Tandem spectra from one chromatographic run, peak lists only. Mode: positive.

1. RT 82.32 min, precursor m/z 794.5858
| m/z | rel. int. |
|---|---|
| 184.0248 | 54 |
| 199.0329 | 8 |
| 437.3079 | 3 |
| 457.3762 | 6 |
| 459.3347 | 17 |
| 464.2916 | 4 |
| 465.2857 | 7 |
| 495.4692 | 14 |
| 509.5184 | 8 |
| 510.4866 | 3 |
| 521.5605 | 20 |
| 522.7706 | 6 |
| 523.5197 | 63 |
| 535.5526 | 9 |
| 537.4270 | 7 |
| 549.5469 | 37 |
| 551.5591 | 12 |
| 563.0922 | 6 |
| 609.4844 | 5 |
| 611.6387 | 4 |
| 614.7548 | 6 |
| 653.6730 | 100 |
| 734.7795 | 4 |
| 735.6122 | 46 |
| 736.6546 | 7 |
| 776.7506 | 14 |
| 777.7780 | 15 |
| 794.5875 | 35 |

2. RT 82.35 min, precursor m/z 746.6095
| m/z | rel. int. |
|---|---|
| 184.0056 | 84 |
| 185.1731 | 3 |
| 386.3145 | 3 |
| 433.3740 | 1 |
| 434.2997 | 1 |
| 463.3192 | 1 |
| 490.3845 | 1 |
| 605.5800 | 100 |
| 606.5172 | 3 |
| 623.5645 | 2 |
| 649.7485 | 2 |
| 703.5073 | 15 |
| 704.5812 | 3 |
| 729.7225 | 4 |

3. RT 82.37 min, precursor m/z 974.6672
| m/z | rel. int. |
|---|---|
| 278.2563 | 18 |
| 304.0586 | 27 |
| 348.1625 | 20 |
| 368.3511 | 13 |
| 370.0909 | 14 |
| 416.3759 | 16 |
| 437.5292 | 32 |
| 563.5791 | 20 |
| 597.5976 | 22 |
| 613.6588 | 54 |
| 627.6923 | 16 |
| 650.4110 | 35 |
| 655.7582 | 23 |
| 674.6006 | 15 |
| 675.6484 | 15 |
| 679.5251 | 19 |
| 710.5562 | 33 |
| 766.1852 | 35 |
| 821.0086 | 22 |
| 838.7957 | 57 |
| 843.6337 | 73 |
| 885.8703 | 17 |
| 889.6522 | 100 |
| 892.9996 | 41 |
| 918.7017 | 14 |
| 939.7339 | 45 |
| 957.0412 | 18 |
| 958.0578 | 20 |

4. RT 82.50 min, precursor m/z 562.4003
| m/z | rel. int. |
|---|---|
| 122.1037 | 8 |
| 167.1505 | 11 |
| 191.2421 | 6 |
| 193.1606 | 7 |
| 238.2583 | 7 |
| 240.0043 | 8 |
| 261.3134 | 11 |
| 266.3035 | 6 |
| 268.3074 | 8 |
| 279.3159 | 13 |
| 280.2606 | 13 |
| 282.2701 | 7 |
| 344.3638 | 10 |
| 425.9921 | 9 |
| 427.7603 | 9 |
| 432.3553 | 11 |
| 467.0938 | 7 |
| 474.2540 | 16 |
| 475.3107 | 12 |
| 480.1515 | 8 |
| 491.9267 | 10 |
| 502.7581 | 10 |
| 516.4854 | 8 |
| 521.0439 | 17 |
| 526.3907 | 29 |
| 544.7511 | 100 |
| 545.4580 | 90 |
| 547.0777 | 7 |

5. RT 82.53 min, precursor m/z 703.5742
| m/z | rel. int. |
|---|---|
| 184.0070 | 100 |
| 185.1125 | 1 |
| 339.3299 | 5 |
| 340.2779 | 3 |
| 364.2957 | 16 |
| 365.2903 | 11 |
| 605.6953 | 3 |
| 685.6684 | 18 |
| 686.5303 | 2 |

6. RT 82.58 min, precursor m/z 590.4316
| m/z | rel. int. |
|---|---|
| 160.9543 | 2 |
| 193.1710 | 2 |
| 212.0408 | 3 |
| 221.0691 | 2 |
| 233.1943 | 2 |
| 237.1241 | 2 |
| 291.2632 | 8 |
| 293.2497 | 2 |
| 302.3779 | 2 |
| 308.3735 | 3 |
| 322.2775 | 2 |
| 326.0004 | 3 |
| 340.2306 | 2 |
| 357.2651 | 3 |
| 366.3315 | 2 |
| 449.5451 | 2 |
| 453.1618 | 2 |
| 459.4825 | 3 |
| 463.4831 | 2 |
| 467.7958 | 3 |
| 474.5129 | 2 |
| 530.2519 | 6 |
| 548.7577 | 2 |
| 559.9529 | 8 |
| 572.7073 | 18 |
| 573.4974 | 100 |
| 574.7432 | 4 |
| 576.1774 | 4 |

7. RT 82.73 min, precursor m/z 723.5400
| m/z | rel. int. |
|---|---|
| 231.1623 | 4 |
| 232.1948 | 5 |
| 249.2856 | 17 |
| 267.1935 | 3 |
| 289.1184 | 7 |
| 360.1839 | 10 |
| 364.2543 | 16 |
| 365.3156 | 13 |
| 373.4122 | 3 |
| 438.2413 | 4 |
| 459.2647 | 3 |
| 461.9612 | 3 |
| 463.4072 | 3 |
| 481.5468 | 5 |
| 555.6515 | 5 |
| 577.5286 | 6 |
| 599.5393 | 100 |
| 600.5419 | 8 |
| 608.4617 | 7 |
| 625.4937 | 13 |
| 650.9005 | 3 |
| 663.5803 | 4 |
| 664.5500 | 26 |
| 671.3848 | 3 |
| 695.1068 | 3 |
| 705.5539 | 12 |
| 706.7000 | 21 |
| 708.4004 | 3 |

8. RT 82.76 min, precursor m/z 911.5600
| m/z | rel. int. |
|---|---|
| 283.0061 | 31 |
| 283.8979 | 1 |
| 285.0532 | 1 |
| 286.9935 | 1 |
| 605.6552 | 1 |
| 627.4717 | 3 |
| 629.0734 | 2 |
| 629.6927 | 15 |
| 649.6332 | 8 |
| 650.6167 | 13 |
| 651.5810 | 100 |
| 669.7382 | 4 |
| 893.9637 | 1 |

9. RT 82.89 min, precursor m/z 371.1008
| m/z | rel. int. |
|---|---|
| 91.0574 | 15 |
| 111.0436 | 3 |
| 129.0545 | 4 |
| 149.0451 | 2 |
| 165.2006 | 2 |
| 250.9236 | 2 |
| 255.7660 | 2 |
| 266.9986 | 5 |
| 267.3282 | 2 |
| 268.9790 | 7 |
| 285.0091 | 100 |
| 299.0615 | 4 |
| 305.9279 | 2 |
| 322.8017 | 2 |
| 355.0692 | 32 |

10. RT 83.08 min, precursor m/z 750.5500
| m/z | rel. int. |
|---|---|
| 184.0328 | 3 |
| 266.3040 | 3 |
| 269.0572 | 2 |
| 292.2130 | 1 |
| 356.2742 | 2 |
| 359.3419 | 7 |
| 361.3327 | 12 |
| 364.3192 | 100 |
| 365.1912 | 4 |
| 366.2889 | 3 |
| 386.2664 | 2 |
| 387.2820 | 56 |
| 390.2828 | 72 |
| 392.3304 | 35 |
| 425.4370 | 2 |
| 453.3840 | 2 |
| 495.6790 | 2 |
| 507.5815 | 2 |
| 609.6479 | 13 |
| 626.5797 | 5 |
| 652.6016 | 2 |
| 663.4683 | 2 |
| 690.5400 | 1 |
| 707.5684 | 3 |
| 730.2853 | 3 |
| 732.6340 | 31 |
| 733.6682 | 2 |
| 750.5569 | 3 |

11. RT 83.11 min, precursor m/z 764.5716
| m/z | rel. int. |
|---|---|
| 184.0634 | 24 |
| 184.8987 | 4 |
| 186.0780 | 4 |
| 378.4101 | 21 |
| 386.4375 | 4 |
| 387.3815 | 14 |
| 427.3716 | 4 |
| 493.5263 | 19 |
| 504.6074 | 4 |
| 507.5413 | 3 |
| 517.5992 | 4 |
| 521.5426 | 9 |
| 547.5626 | 3 |
| 575.5881 | 7 |
| 578.5344 | 5 |
| 579.5475 | 7 |
| 584.6760 | 3 |
| 609.7238 | 5 |
| 623.5433 | 100 |
| 627.5208 | 5 |
| 641.4470 | 4 |
| 663.6296 | 7 |
| 705.5862 | 26 |
| 706.7836 | 3 |
| 721.5502 | 3 |
| 731.4239 | 4 |
| 746.5759 | 22 |
| 747.8366 | 4 |

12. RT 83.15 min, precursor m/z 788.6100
| m/z | rel. int. |
|---|---|
| 183.9876 | 100 |
| 184.9908 | 3 |
| 186.1360 | 2 |
| 230.9255 | 1 |
| 463.3839 | 1 |
| 476.1740 | 1 |
| 478.4916 | 1 |
| 494.2071 | 1 |
| 504.2831 | 2 |
| 506.3607 | 3 |
| 522.4448 | 1 |
| 524.4581 | 3 |
| 603.5992 | 32 |
| 605.7101 | 3 |
| 607.4982 | 2 |
| 647.5922 | 7 |
| 648.5877 | 2 |
| 729.5945 | 8 |
| 730.5378 | 4 |
| 745.5927 | 3 |
| 746.5807 | 2 |
| 770.4359 | 6 |
| 771.5386 | 6 |
| 772.9911 | 1 |

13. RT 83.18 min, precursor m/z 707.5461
| m/z | rel. int. |
|---|---|
| 184.0098 | 100 |
| 185.1239 | 18 |
| 186.0071 | 2 |
| 338.3499 | 3 |
| 455.3613 | 2 |
| 465.5662 | 4 |
| 468.3414 | 2 |
| 553.4897 | 2 |
| 561.5810 | 6 |
| 563.3079 | 2 |
| 575.6934 | 3 |
| 579.6403 | 4 |
| 581.3914 | 9 |
| 583.4636 | 4 |
| 592.3674 | 4 |
| 606.5435 | 2 |
| 608.4658 | 3 |
| 609.4875 | 4 |
| 629.4215 | 2 |
| 647.3284 | 6 |
| 659.5930 | 2 |
| 663.3638 | 3 |
| 671.6132 | 3 |
| 672.8775 | 2 |
| 689.4037 | 8 |
| 690.5743 | 10 |
| 698.1153 | 4 |
| 699.0628 | 2 |

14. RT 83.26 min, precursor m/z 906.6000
| m/z | rel. int. |
|---|---|
| 286.9949 | 17 |
| 427.3622 | 10 |
| 501.6085 | 8 |
| 550.5530 | 9 |
| 577.7495 | 11 |
| 579.5642 | 17 |
| 595.4159 | 9 |
| 599.7202 | 10 |
| 603.5092 | 9 |
| 604.7047 | 21 |
| 605.6170 | 82 |
| 606.6432 | 26 |
| 607.6443 | 55 |
| 624.6116 | 13 |
| 633.5477 | 24 |
| 634.2515 | 9 |
| 637.2385 | 10 |
| 646.6722 | 23 |
| 648.6356 | 8 |
| 662.7791 | 15 |
| 761.6656 | 9 |
| 770.6090 | 9 |
| 774.5292 | 13 |
| 784.6819 | 11 |
| 821.6972 | 100 |
| 847.9219 | 22 |
| 888.5630 | 32 |
| 889.8334 | 41 |

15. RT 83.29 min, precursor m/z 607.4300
| m/z | rel. int. |
|---|---|
| 132.1740 | 3 |
| 135.1214 | 3 |
| 137.0810 | 3 |
| 151.0571 | 2 |
| 153.1187 | 2 |
| 165.1934 | 1 |
| 187.1665 | 1 |
| 247.2804 | 3 |
| 248.2747 | 3 |
| 265.2880 | 12 |
| 267.2307 | 16 |
| 268.2958 | 7 |
| 279.3309 | 3 |
| 303.1954 | 2 |
| 321.3320 | 5 |
| 322.3459 | 6 |
| 326.2856 | 1 |
| 327.9174 | 2 |
| 329.1226 | 2 |
| 495.3599 | 7 |
| 517.6597 | 2 |
| 532.6318 | 5 |
| 551.3463 | 100 |
| 552.6249 | 3 |
| 589.6471 | 2 |
| 590.6525 | 3 |
| 598.3572 | 5 |
| 599.0519 | 3 |

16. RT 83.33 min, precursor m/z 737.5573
| m/z | rel. int. |
|---|---|
| 184.0942 | 8 |
| 184.7871 | 11 |
| 185.9906 | 18 |
| 263.2126 | 100 |
| 289.1977 | 11 |
| 362.4387 | 10 |
| 455.3150 | 17 |
| 465.3115 | 11 |
| 471.2845 | 14 |
| 475.3171 | 21 |
| 483.3210 | 9 |
| 499.3696 | 11 |
| 519.3018 | 14 |
| 520.7706 | 17 |
| 527.5916 | 10 |
| 565.6517 | 13 |
| 591.5876 | 20 |
| 611.4457 | 13 |
| 614.6958 | 9 |
| 630.4730 | 11 |
| 647.3050 | 9 |
| 651.1245 | 10 |
| 663.3868 | 56 |
| 677.6172 | 16 |
| 678.4641 | 10 |
| 703.0647 | 8 |
| 711.2903 | 13 |
| 719.8114 | 24 |

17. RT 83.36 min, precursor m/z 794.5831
| m/z | rel. int. |
|---|---|
| 183.9829 | 52 |
| 199.0854 | 5 |
| 264.2505 | 4 |
| 437.9078 | 6 |
| 457.3940 | 13 |
| 459.2811 | 7 |
| 465.1901 | 7 |
| 495.5011 | 7 |
| 508.5012 | 3 |
| 509.4050 | 7 |
| 521.4828 | 18 |
| 523.5407 | 61 |
| 535.5158 | 4 |
| 537.5571 | 12 |
| 549.6335 | 15 |
| 551.5105 | 13 |
| 581.3235 | 3 |
| 614.7968 | 4 |
| 622.6318 | 3 |
| 623.6052 | 5 |
| 652.6238 | 4 |
| 653.5776 | 100 |
| 680.7452 | 3 |
| 735.5962 | 33 |
| 736.4495 | 9 |
| 759.8065 | 3 |
| 776.7534 | 13 |
| 777.6623 | 15 |

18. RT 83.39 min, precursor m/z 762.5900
| m/z | rel. int. |
|---|---|
| 159.1388 | 1 |
| 166.0342 | 2 |
| 184.0034 | 100 |
| 184.9874 | 23 |
| 186.1516 | 6 |
| 339.1844 | 1 |
| 378.3538 | 3 |
| 385.4736 | 2 |
| 402.3500 | 2 |
| 524.6526 | 1 |
| 577.5953 | 30 |
| 578.5358 | 2 |
| 621.7449 | 3 |
| 622.4311 | 2 |
| 628.5397 | 1 |
| 682.6969 | 2 |
| 703.6927 | 1 |
| 719.5127 | 2 |
| 720.6580 | 2 |
| 722.5595 | 2 |
| 724.3900 | 1 |
| 744.7469 | 8 |

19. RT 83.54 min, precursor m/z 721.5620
| m/z | rel. int. |
|---|---|
| 184.1057 | 83 |
| 185.1030 | 24 |
| 187.0702 | 5 |
| 290.2487 | 4 |
| 396.4700 | 5 |
| 438.3080 | 4 |
| 457.3524 | 4 |
| 469.5220 | 6 |
| 472.4402 | 7 |
| 540.4865 | 5 |
| 578.7042 | 5 |
| 580.6989 | 28 |
| 585.0523 | 5 |
| 593.2968 | 4 |
| 595.4156 | 100 |
| 596.3578 | 8 |
| 597.5928 | 15 |
| 601.6893 | 10 |
| 605.8709 | 8 |
| 606.5480 | 53 |
| 616.5289 | 7 |
| 623.6218 | 9 |
| 639.2437 | 7 |
| 661.5779 | 33 |
| 679.5204 | 10 |
| 703.6019 | 16 |
| 704.5925 | 32 |
| 705.2475 | 6 |

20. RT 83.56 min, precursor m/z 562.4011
| m/z | rel. int. |
|---|---|
| 149.0868 | 7 |
| 208.0909 | 8 |
| 239.8306 | 6 |
| 256.2091 | 6 |
| 266.2191 | 11 |
| 279.2961 | 10 |
| 285.1541 | 7 |
| 299.2667 | 8 |
| 311.3702 | 6 |
| 335.1433 | 6 |
| 378.3788 | 5 |
| 413.0294 | 6 |
| 422.3961 | 13 |
| 475.0085 | 8 |
| 485.4095 | 13 |
| 500.6532 | 10 |
| 503.4686 | 8 |
| 509.5001 | 8 |
| 514.2657 | 6 |
| 526.4449 | 18 |
| 527.4457 | 27 |
| 532.4133 | 11 |
| 535.4885 | 6 |
| 539.8577 | 15 |
| 544.5518 | 100 |
| 545.2382 | 20 |
| 553.7606 | 14 |
| 554.4273 | 11 |

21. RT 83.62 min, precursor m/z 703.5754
| m/z | rel. int. |
|---|---|
| 183.9922 | 100 |
| 184.9594 | 2 |
| 265.1735 | 1 |
| 339.3606 | 1 |
| 340.3467 | 5 |
| 364.2690 | 16 |
| 365.2436 | 9 |
| 463.3143 | 2 |
| 569.1664 | 1 |
| 605.6198 | 3 |
| 626.5322 | 1 |
| 685.6396 | 15 |
| 686.5160 | 1 |
| 695.3346 | 2 |

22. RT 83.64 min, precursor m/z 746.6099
| m/z | rel. int. |
|---|---|
| 184.0145 | 94 |
| 184.8093 | 3 |
| 386.2174 | 3 |
| 433.3335 | 1 |
| 490.2204 | 1 |
| 605.5494 | 100 |
| 606.4323 | 3 |
| 622.6778 | 1 |
| 623.6482 | 3 |
| 649.5106 | 1 |
| 703.5767 | 21 |
| 704.5841 | 7 |
| 716.5316 | 1 |
| 728.0759 | 2 |
| 728.9308 | 2 |
| 730.0024 | 2 |

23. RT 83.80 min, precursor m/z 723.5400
| m/z | rel. int. |
|---|---|
| 249.2740 | 5 |
| 266.3006 | 2 |
| 328.3320 | 11 |
| 351.3913 | 3 |
| 360.3747 | 5 |
| 364.2613 | 13 |
| 365.3527 | 17 |
| 366.0061 | 3 |
| 455.3656 | 2 |
| 547.3690 | 2 |
| 577.6983 | 4 |
| 596.4464 | 3 |
| 597.4385 | 6 |
| 599.6227 | 100 |
| 600.6591 | 6 |
| 603.8426 | 4 |
| 608.6366 | 7 |
| 611.6136 | 5 |
| 625.6166 | 12 |
| 627.5770 | 2 |
| 656.5460 | 3 |
| 663.1731 | 3 |
| 664.6375 | 21 |
| 670.7193 | 2 |
| 677.8587 | 2 |
| 700.3705 | 3 |
| 705.5090 | 16 |
| 706.4819 | 20 |

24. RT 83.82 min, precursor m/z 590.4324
| m/z | rel. int. |
|---|---|
| 136.0187 | 2 |
| 147.1062 | 2 |
| 221.1314 | 4 |
| 251.2484 | 3 |
| 255.2824 | 3 |
| 265.2726 | 4 |
| 291.1117 | 3 |
| 307.2835 | 5 |
| 327.3499 | 5 |
| 331.1337 | 3 |
| 353.3965 | 3 |
| 425.5008 | 2 |
| 447.5042 | 2 |
| 476.3708 | 3 |
| 505.4080 | 3 |
| 507.1698 | 4 |
| 518.0430 | 3 |
| 529.2983 | 5 |
| 530.2196 | 3 |
| 532.5515 | 2 |
| 535.5085 | 3 |
| 547.2001 | 3 |
| 555.4172 | 6 |
| 560.0413 | 5 |
| 562.5931 | 4 |
| 572.7218 | 17 |
| 573.4194 | 100 |
| 582.3227 | 10 |

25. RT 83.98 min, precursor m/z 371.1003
| m/z | rel. int. |
|---|---|
| 91.0576 | 13 |
| 98.0333 | 3 |
| 129.0550 | 6 |
| 131.1541 | 3 |
| 141.9350 | 3 |
| 149.0424 | 3 |
| 209.9349 | 3 |
| 215.8419 | 3 |
| 240.2383 | 3 |
| 255.0124 | 3 |
| 268.9783 | 6 |
| 285.0091 | 100 |
| 299.0616 | 6 |
| 309.0508 | 3 |
| 325.9665 | 3 |
| 353.3261 | 3 |
| 355.0689 | 36 |

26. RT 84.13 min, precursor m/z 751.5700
| m/z | rel. int. |
|---|---|
| 309.1440 | 5 |
| 347.4264 | 5 |
| 359.2309 | 10 |
| 361.4443 | 6 |
| 362.2834 | 21 |
| 364.2843 | 97 |
| 365.3082 | 100 |
| 387.3552 | 37 |
| 388.3038 | 33 |
| 390.3218 | 59 |
| 391.3857 | 55 |
| 392.2819 | 49 |
| 393.3843 | 16 |
| 413.3425 | 7 |
| 473.1464 | 5 |
| 479.3966 | 6 |
| 486.2327 | 8 |
| 610.5550 | 8 |
| 618.1821 | 8 |
| 627.6234 | 33 |
| 678.1666 | 5 |
| 691.6060 | 11 |
| 692.5602 | 8 |
| 693.5935 | 9 |
| 708.6569 | 9 |
| 709.5168 | 9 |
| 733.7680 | 59 |
| 734.6415 | 10 |

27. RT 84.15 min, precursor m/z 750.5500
| m/z | rel. int. |
|---|---|
| 184.0572 | 3 |
| 266.3315 | 3 |
| 267.2816 | 1 |
| 287.1950 | 1 |
| 359.3022 | 6 |
| 361.3074 | 27 |
| 364.3290 | 100 |
| 365.2200 | 4 |
| 366.3605 | 3 |
| 386.2184 | 3 |
| 387.3398 | 52 |
| 388.1875 | 2 |
| 390.3535 | 69 |
| 391.3377 | 2 |
| 392.3433 | 27 |
| 412.4083 | 1 |
| 466.4832 | 2 |
| 467.6688 | 2 |
| 479.6532 | 2 |
| 487.3561 | 1 |
| 609.6030 | 9 |
| 652.4335 | 1 |
| 663.4459 | 2 |
| 690.7000 | 1 |
| 707.6505 | 7 |
| 730.8500 | 1 |
| 732.5747 | 36 |
| 733.6743 | 1 |

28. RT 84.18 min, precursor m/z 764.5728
| m/z | rel. int. |
|---|---|
| 184.0656 | 34 |
| 185.0464 | 6 |
| 378.3147 | 8 |
| 387.2627 | 8 |
| 451.4730 | 5 |
| 454.2206 | 5 |
| 473.3281 | 5 |
| 480.3544 | 6 |
| 491.7104 | 5 |
| 493.4166 | 20 |
| 507.5421 | 8 |
| 520.4592 | 9 |
| 547.5930 | 6 |
| 579.6771 | 13 |
| 603.5729 | 5 |
| 607.0435 | 5 |
| 607.6847 | 4 |
| 614.1036 | 4 |
| 619.7422 | 5 |
| 623.5613 | 100 |
| 627.6337 | 6 |
| 678.5472 | 5 |
| 705.6237 | 15 |
| 718.7674 | 4 |
| 720.3415 | 5 |
| 721.6230 | 5 |
| 746.5495 | 26 |
| 747.4645 | 17 |

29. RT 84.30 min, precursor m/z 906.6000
| m/z | rel. int. |
|---|---|
| 184.1730 | 11 |
| 287.0479 | 11 |
| 521.4811 | 9 |
| 539.6123 | 8 |
| 546.7311 | 6 |
| 577.6074 | 20 |
| 578.9163 | 9 |
| 605.6747 | 100 |
| 606.6629 | 21 |
| 607.6429 | 39 |
| 623.6121 | 8 |
| 624.6031 | 12 |
| 633.7289 | 15 |
| 635.8002 | 11 |
| 645.4921 | 11 |
| 646.4247 | 8 |
| 649.1806 | 8 |
| 650.6502 | 8 |
| 666.4474 | 7 |
| 805.4497 | 8 |
| 819.6780 | 10 |
| 821.6318 | 71 |
| 822.9084 | 14 |
| 830.4526 | 8 |
| 848.5789 | 13 |
| 881.6110 | 8 |
| 888.5903 | 23 |
| 889.8527 | 21 |

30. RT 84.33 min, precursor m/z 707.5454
| m/z | rel. int. |
|---|---|
| 183.9878 | 100 |
| 185.1054 | 21 |
| 251.2137 | 2 |
| 263.2319 | 3 |
| 265.2518 | 4 |
| 266.3285 | 2 |
| 268.2532 | 3 |
| 307.2750 | 3 |
| 313.1655 | 3 |
| 369.3764 | 1 |
| 438.2526 | 1 |
| 446.2606 | 2 |
| 496.5544 | 3 |
| 536.1257 | 2 |
| 537.4257 | 2 |
| 562.6636 | 4 |
| 566.5748 | 5 |
| 580.3347 | 2 |
| 581.4909 | 4 |
| 583.8170 | 4 |
| 592.5504 | 3 |
| 601.5118 | 14 |
| 606.6252 | 3 |
| 647.4815 | 2 |
| 648.5435 | 3 |
| 663.5518 | 3 |
| 689.7174 | 13 |
| 698.1064 | 3 |

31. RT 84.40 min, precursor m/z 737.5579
| m/z | rel. int. |
|---|---|
| 184.0966 | 23 |
| 186.0933 | 26 |
| 292.7496 | 21 |
| 301.1522 | 21 |
| 321.3326 | 21 |
| 411.3685 | 16 |
| 438.3712 | 43 |
| 455.3929 | 19 |
| 461.4676 | 16 |
| 466.6664 | 18 |
| 519.3656 | 41 |
| 527.6788 | 18 |
| 591.5829 | 18 |
| 597.4418 | 20 |
| 601.7029 | 40 |
| 607.4301 | 32 |
| 608.4996 | 16 |
| 611.6194 | 21 |
| 613.6310 | 100 |
| 621.4854 | 23 |
| 625.7379 | 36 |
| 636.4694 | 27 |
| 656.2075 | 23 |
| 663.4890 | 21 |
| 678.8339 | 24 |
| 679.5897 | 19 |
| 696.2560 | 18 |
| 719.6478 | 34 |

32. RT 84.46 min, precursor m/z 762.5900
| m/z | rel. int. |
|---|---|
| 184.0112 | 100 |
| 185.0552 | 23 |
| 186.0654 | 11 |
| 187.0146 | 1 |
| 204.2102 | 1 |
| 211.0715 | 2 |
| 213.0145 | 1 |
| 378.3198 | 7 |
| 385.2664 | 2 |
| 478.4763 | 1 |
| 491.3295 | 1 |
| 497.3716 | 1 |
| 498.1720 | 1 |
| 577.5963 | 23 |
| 621.8500 | 2 |
| 701.4344 | 1 |
| 719.5130 | 2 |
| 727.7787 | 2 |
| 743.1048 | 1 |
| 744.5338 | 6 |
| 745.5520 | 2 |

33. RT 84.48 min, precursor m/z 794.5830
| m/z | rel. int. |
|---|---|
| 184.0317 | 49 |
| 199.0381 | 6 |
| 264.3276 | 4 |
| 437.3982 | 5 |
| 439.8387 | 5 |
| 457.3157 | 13 |
| 459.3337 | 17 |
| 464.2950 | 3 |
| 495.5461 | 23 |
| 509.5312 | 4 |
| 521.5705 | 36 |
| 522.7137 | 4 |
| 523.6044 | 46 |
| 535.5793 | 11 |
| 538.3541 | 3 |
| 549.6403 | 23 |
| 551.7098 | 5 |
| 563.6334 | 7 |
| 577.5267 | 4 |
| 611.5496 | 8 |
| 640.6174 | 5 |
| 653.6328 | 100 |
| 700.2440 | 4 |
| 735.5682 | 60 |
| 736.5513 | 9 |
| 751.6196 | 5 |
| 776.7949 | 7 |
| 777.7108 | 11 |

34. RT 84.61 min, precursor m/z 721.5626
| m/z | rel. int. |
|---|---|
| 184.0695 | 100 |
| 185.1525 | 10 |
| 247.2765 | 8 |
| 284.2040 | 9 |
| 309.3642 | 5 |
| 311.6776 | 5 |
| 327.3641 | 4 |
| 340.8185 | 6 |
| 452.4092 | 5 |
| 469.3583 | 6 |
| 494.4986 | 5 |
| 496.3743 | 5 |
| 530.2640 | 4 |
| 537.5198 | 7 |
| 579.6337 | 9 |
| 580.6508 | 7 |
| 584.9197 | 3 |
| 592.5602 | 13 |
| 595.4398 | 85 |
| 596.4160 | 9 |
| 597.6328 | 22 |
| 601.4625 | 10 |
| 606.4673 | 58 |
| 621.7208 | 4 |
| 639.5330 | 5 |
| 661.6111 | 50 |
| 703.7241 | 19 |
| 704.5264 | 23 |

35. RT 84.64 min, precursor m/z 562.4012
| m/z | rel. int. |
|---|---|
| 269.1950 | 10 |
| 274.3161 | 7 |
| 279.2989 | 7 |
| 288.2565 | 8 |
| 312.3518 | 7 |
| 341.9560 | 8 |
| 365.2765 | 14 |
| 380.2603 | 11 |
| 388.3477 | 10 |
| 396.2379 | 21 |
| 427.2641 | 11 |
| 429.1221 | 7 |
| 431.4007 | 11 |
| 445.7053 | 9 |
| 446.4346 | 13 |
| 461.1394 | 18 |
| 478.1775 | 8 |
| 503.9515 | 7 |
| 506.1288 | 9 |
| 519.5826 | 7 |
| 527.6876 | 7 |
| 532.2408 | 11 |
| 533.1086 | 11 |
| 535.1651 | 7 |
| 544.5200 | 100 |
| 545.2767 | 22 |
| 553.6466 | 23 |
| 554.2787 | 7 |

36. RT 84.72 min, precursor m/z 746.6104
| m/z | rel. int. |
|---|---|
| 183.9795 | 98 |
| 185.0649 | 4 |
| 386.3732 | 2 |
| 433.3031 | 1 |
| 481.3123 | 1 |
| 482.3708 | 2 |
| 563.5919 | 1 |
| 583.6865 | 2 |
| 605.5602 | 100 |
| 606.5163 | 2 |
| 622.6019 | 1 |
| 623.5287 | 3 |
| 648.6895 | 2 |
| 659.5311 | 2 |
| 687.4982 | 1 |
| 703.4409 | 18 |
| 704.4910 | 6 |
| 728.6108 | 6 |
| 729.6759 | 5 |
| 730.6917 | 1 |

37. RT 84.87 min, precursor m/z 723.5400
| m/z | rel. int. |
|---|---|
| 184.1441 | 2 |
| 249.1148 | 7 |
| 319.1128 | 2 |
| 357.3486 | 2 |
| 364.3366 | 15 |
| 365.2435 | 14 |
| 383.2590 | 3 |
| 386.7675 | 3 |
| 412.4803 | 2 |
| 461.4614 | 2 |
| 470.3436 | 2 |
| 504.9979 | 2 |
| 519.3424 | 3 |
| 562.0840 | 2 |
| 577.4681 | 7 |
| 589.2748 | 2 |
| 597.4269 | 7 |
| 599.5182 | 100 |
| 600.5684 | 4 |
| 602.1859 | 2 |
| 607.2932 | 2 |
| 616.5548 | 2 |
| 625.6633 | 10 |
| 661.5273 | 2 |
| 664.5050 | 12 |
| 680.4851 | 2 |
| 705.5820 | 8 |
| 706.6051 | 18 |

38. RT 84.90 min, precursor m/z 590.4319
| m/z | rel. int. |
|---|---|
| 124.9780 | 1 |
| 133.1512 | 1 |
| 250.1028 | 1 |
| 253.2443 | 3 |
| 279.1017 | 2 |
| 297.2169 | 2 |
| 307.3756 | 2 |
| 322.0865 | 1 |
| 328.3587 | 1 |
| 335.3593 | 3 |
| 337.2630 | 1 |
| 361.4477 | 1 |
| 464.8594 | 1 |
| 470.3539 | 1 |
| 489.4912 | 2 |
| 493.4468 | 2 |
| 517.6963 | 3 |
| 530.1388 | 8 |
| 531.0088 | 4 |
| 534.4533 | 1 |
| 546.4461 | 2 |
| 555.5087 | 4 |
| 562.6475 | 2 |
| 570.2153 | 1 |
| 572.7365 | 24 |
| 573.5344 | 100 |
| 581.5295 | 2 |
| 588.7136 | 1 |

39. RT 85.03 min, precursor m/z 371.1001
| m/z | rel. int. |
|---|---|
| 91.0573 | 12 |
| 105.9845 | 2 |
| 111.0441 | 5 |
| 116.0135 | 3 |
| 129.0543 | 6 |
| 131.1131 | 3 |
| 135.1151 | 3 |
| 225.1612 | 3 |
| 253.9108 | 4 |
| 255.8285 | 3 |
| 262.0726 | 3 |
| 263.9066 | 3 |
| 266.9968 | 4 |
| 268.9784 | 7 |
| 273.7065 | 3 |
| 285.0089 | 100 |
| 299.0616 | 5 |
| 343.1568 | 3 |
| 355.0694 | 35 |
| 356.3519 | 4 |

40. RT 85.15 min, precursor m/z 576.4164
| m/z | rel. int. |
|---|---|
| 151.1709 | 14 |
| 162.1924 | 27 |
| 242.2864 | 16 |
| 265.3081 | 38 |
| 269.3173 | 27 |
| 284.1822 | 12 |
| 292.1988 | 12 |
| 293.3190 | 28 |
| 314.2048 | 19 |
| 321.2927 | 17 |
| 334.3413 | 10 |
| 340.3902 | 16 |
| 346.2839 | 10 |
| 363.8162 | 15 |
| 387.2588 | 11 |
| 436.6792 | 27 |
| 441.3647 | 13 |
| 463.1237 | 11 |
| 483.5741 | 11 |
| 500.4082 | 12 |
| 502.5653 | 28 |
| 517.4559 | 15 |
| 541.5140 | 41 |
| 546.4437 | 18 |
| 558.4194 | 64 |
| 559.3117 | 100 |
| 561.0311 | 25 |
| 568.4652 | 17 |

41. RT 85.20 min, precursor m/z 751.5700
| m/z | rel. int. |
|---|---|
| 173.1523 | 5 |
| 277.2787 | 14 |
| 357.2910 | 9 |
| 359.3595 | 8 |
| 361.6891 | 22 |
| 362.3836 | 10 |
| 364.2808 | 100 |
| 365.3039 | 64 |
| 387.3286 | 32 |
| 388.3348 | 49 |
| 390.3111 | 42 |
| 391.2541 | 71 |
| 392.3257 | 9 |
| 393.2769 | 29 |
| 528.3165 | 9 |
| 591.6526 | 6 |
| 605.6811 | 16 |
| 610.6460 | 20 |
| 626.4728 | 8 |
| 627.6534 | 57 |
| 644.8661 | 7 |
| 650.2806 | 8 |
| 685.9899 | 11 |
| 691.4984 | 8 |
| 701.0039 | 18 |
| 709.9968 | 12 |
| 733.6679 | 81 |
| 734.4156 | 6 |

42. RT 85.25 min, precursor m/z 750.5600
| m/z | rel. int. |
|---|---|
| 183.9625 | 3 |
| 186.9524 | 2 |
| 359.2599 | 13 |
| 361.3237 | 26 |
| 362.0679 | 1 |
| 364.2295 | 100 |
| 365.3948 | 6 |
| 385.4337 | 2 |
| 387.2580 | 59 |
| 390.2834 | 63 |
| 392.2816 | 28 |
| 445.1064 | 2 |
| 479.2782 | 3 |
| 494.5986 | 2 |
| 497.2501 | 1 |
| 507.5328 | 1 |
| 607.8414 | 2 |
| 609.6465 | 14 |
| 620.5875 | 2 |
| 626.6234 | 9 |
| 652.6334 | 2 |
| 654.0224 | 2 |
| 691.4446 | 2 |
| 692.5315 | 2 |
| 707.6034 | 10 |
| 708.4619 | 2 |
| 732.5840 | 45 |
| 733.8118 | 3 |

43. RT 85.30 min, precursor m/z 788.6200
| m/z | rel. int. |
|---|---|
| 184.0290 | 100 |
| 184.9843 | 2 |
| 353.3268 | 1 |
| 461.3360 | 1 |
| 477.3929 | 1 |
| 503.4171 | 1 |
| 504.4717 | 2 |
| 506.5963 | 1 |
| 521.3542 | 1 |
| 524.5986 | 1 |
| 577.6858 | 2 |
| 603.6093 | 34 |
| 604.3104 | 1 |
| 605.7239 | 1 |
| 607.4801 | 2 |
| 647.6921 | 7 |
| 657.6802 | 2 |
| 701.6017 | 1 |
| 727.5754 | 1 |
| 729.5219 | 11 |
| 730.6500 | 2 |
| 745.6183 | 3 |
| 770.7109 | 6 |
| 771.5850 | 5 |

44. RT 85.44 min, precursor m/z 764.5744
| m/z | rel. int. |
|---|---|
| 184.1197 | 29 |
| 186.1013 | 8 |
| 231.1875 | 5 |
| 366.4036 | 4 |
| 378.2764 | 16 |
| 382.1746 | 4 |
| 493.4731 | 17 |
| 507.8612 | 6 |
| 519.6996 | 6 |
| 521.4920 | 17 |
| 524.4977 | 4 |
| 564.8029 | 5 |
| 565.6609 | 4 |
| 579.6809 | 9 |
| 618.7270 | 5 |
| 623.5546 | 100 |
| 641.5532 | 5 |
| 663.5451 | 8 |
| 667.2587 | 7 |
| 669.8779 | 3 |
| 678.3573 | 3 |
| 684.8597 | 4 |
| 705.6822 | 18 |
| 722.6512 | 4 |
| 723.4455 | 4 |
| 746.0891 | 4 |
| 746.8092 | 17 |
| 747.7449 | 8 |

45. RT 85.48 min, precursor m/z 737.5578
| m/z | rel. int. |
|---|---|
| 184.1970 | 8 |
| 185.0741 | 12 |
| 221.2431 | 7 |
| 221.9381 | 12 |
| 263.1720 | 100 |
| 368.7313 | 9 |
| 440.4446 | 9 |
| 453.1637 | 12 |
| 463.4312 | 7 |
| 475.4390 | 12 |
| 477.5242 | 8 |
| 519.2941 | 32 |
| 553.5883 | 7 |
| 586.4805 | 7 |
| 590.6665 | 10 |
| 601.5433 | 53 |
| 613.6560 | 40 |
| 649.6899 | 8 |
| 659.7902 | 7 |
| 663.5122 | 58 |
| 668.7485 | 7 |
| 669.6655 | 12 |
| 677.7073 | 12 |
| 679.3408 | 18 |
| 681.4292 | 12 |
| 718.6046 | 10 |
| 719.6846 | 40 |
| 720.7991 | 33 |

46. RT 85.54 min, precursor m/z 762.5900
| m/z | rel. int. |
|---|---|
| 184.0128 | 100 |
| 184.9891 | 26 |
| 186.0788 | 11 |
| 211.2556 | 1 |
| 281.0574 | 1 |
| 378.3945 | 4 |
| 382.4208 | 1 |
| 385.3738 | 2 |
| 475.3681 | 1 |
| 476.3438 | 2 |
| 484.5621 | 1 |
| 498.4805 | 1 |
| 505.4926 | 1 |
| 577.6457 | 23 |
| 599.6010 | 2 |
| 617.8582 | 1 |
| 621.6007 | 3 |
| 622.4601 | 1 |
| 676.8775 | 1 |
| 678.7888 | 1 |
| 719.5219 | 5 |
| 720.7272 | 1 |
| 726.8881 | 2 |
| 738.5390 | 1 |
| 744.2099 | 1 |
| 745.2936 | 4 |

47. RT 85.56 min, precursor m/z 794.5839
| m/z | rel. int. |
|---|---|
| 184.0418 | 54 |
| 198.9799 | 5 |
| 264.2594 | 4 |
| 437.3009 | 5 |
| 438.1987 | 4 |
| 457.3080 | 10 |
| 459.2381 | 5 |
| 495.6028 | 13 |
| 509.5659 | 5 |
| 521.4295 | 22 |
| 522.5286 | 5 |
| 523.5264 | 48 |
| 535.5912 | 5 |
| 537.5576 | 9 |
| 549.5756 | 16 |
| 550.5928 | 5 |
| 551.5724 | 6 |
| 563.4791 | 5 |
| 577.6780 | 10 |
| 611.5717 | 4 |
| 614.7469 | 4 |
| 622.5464 | 3 |
| 653.5724 | 100 |
| 735.6119 | 32 |
| 736.5535 | 9 |
| 747.9359 | 4 |
| 776.7419 | 19 |
| 777.5234 | 7 |

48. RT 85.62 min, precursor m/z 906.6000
| m/z | rel. int. |
|---|---|
| 283.0564 | 14 |
| 286.9392 | 4 |
| 287.9004 | 6 |
| 340.2571 | 6 |
| 549.5274 | 4 |
| 559.3745 | 4 |
| 580.7755 | 4 |
| 604.5209 | 12 |
| 605.6420 | 41 |
| 606.7574 | 8 |
| 607.7099 | 30 |
| 633.6328 | 6 |
| 635.6470 | 7 |
| 646.5453 | 21 |
| 649.8357 | 16 |
| 650.7330 | 11 |
| 661.7391 | 9 |
| 664.4251 | 5 |
| 775.5820 | 5 |
| 782.6655 | 14 |
| 789.8738 | 8 |
| 816.5596 | 4 |
| 819.6840 | 4 |
| 821.6392 | 100 |
| 822.7446 | 4 |
| 843.6169 | 10 |
| 889.1450 | 17 |
| 889.9856 | 40 |

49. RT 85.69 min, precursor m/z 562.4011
| m/z | rel. int. |
|---|---|
| 164.0923 | 10 |
| 224.2628 | 4 |
| 261.1729 | 3 |
| 307.3560 | 18 |
| 330.3724 | 5 |
| 392.4372 | 4 |
| 417.2559 | 5 |
| 431.1964 | 7 |
| 432.4306 | 8 |
| 435.3137 | 10 |
| 437.1765 | 8 |
| 463.5022 | 5 |
| 464.5500 | 4 |
| 475.0353 | 4 |
| 483.4436 | 4 |
| 492.1762 | 4 |
| 494.6771 | 6 |
| 499.1025 | 10 |
| 501.9897 | 6 |
| 504.3700 | 6 |
| 525.6895 | 5 |
| 526.5682 | 5 |
| 527.3394 | 7 |
| 532.1079 | 4 |
| 535.0881 | 5 |
| 544.5060 | 100 |
| 545.4163 | 22 |
| 554.0790 | 11 |

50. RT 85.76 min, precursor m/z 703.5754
| m/z | rel. int. |
|---|---|
| 184.0265 | 100 |
| 184.8348 | 2 |
| 339.3038 | 3 |
| 340.2488 | 4 |
| 364.2995 | 10 |
| 365.3365 | 13 |
| 399.9248 | 1 |
| 463.3689 | 1 |
| 585.6028 | 1 |
| 605.6293 | 2 |
| 685.6987 | 18 |
| 686.7321 | 1 |
| 695.5059 | 3 |

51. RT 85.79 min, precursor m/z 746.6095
| m/z | rel. int. |
|---|---|
| 184.0130 | 96 |
| 464.3866 | 2 |
| 508.5366 | 1 |
| 604.6018 | 1 |
| 605.6057 | 100 |
| 606.4760 | 1 |
| 624.5070 | 1 |
| 648.6002 | 1 |
| 703.4865 | 27 |
| 704.6735 | 2 |
| 728.0777 | 2 |
| 728.9484 | 1 |
| 729.5529 | 2 |

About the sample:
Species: Homo sapiens
Instrument: LTQ Orbitrap Velos
Preparation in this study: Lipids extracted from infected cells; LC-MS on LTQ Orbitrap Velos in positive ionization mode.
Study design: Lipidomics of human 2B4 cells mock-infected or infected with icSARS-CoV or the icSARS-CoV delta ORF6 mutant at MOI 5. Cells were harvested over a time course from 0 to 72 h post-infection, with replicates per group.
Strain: 2B4
Material: cells
Treatment: icSARS-CoV delta ORF6 mutant infection
Method: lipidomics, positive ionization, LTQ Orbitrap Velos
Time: 12 h post-infection
Dose: MOI 5
Data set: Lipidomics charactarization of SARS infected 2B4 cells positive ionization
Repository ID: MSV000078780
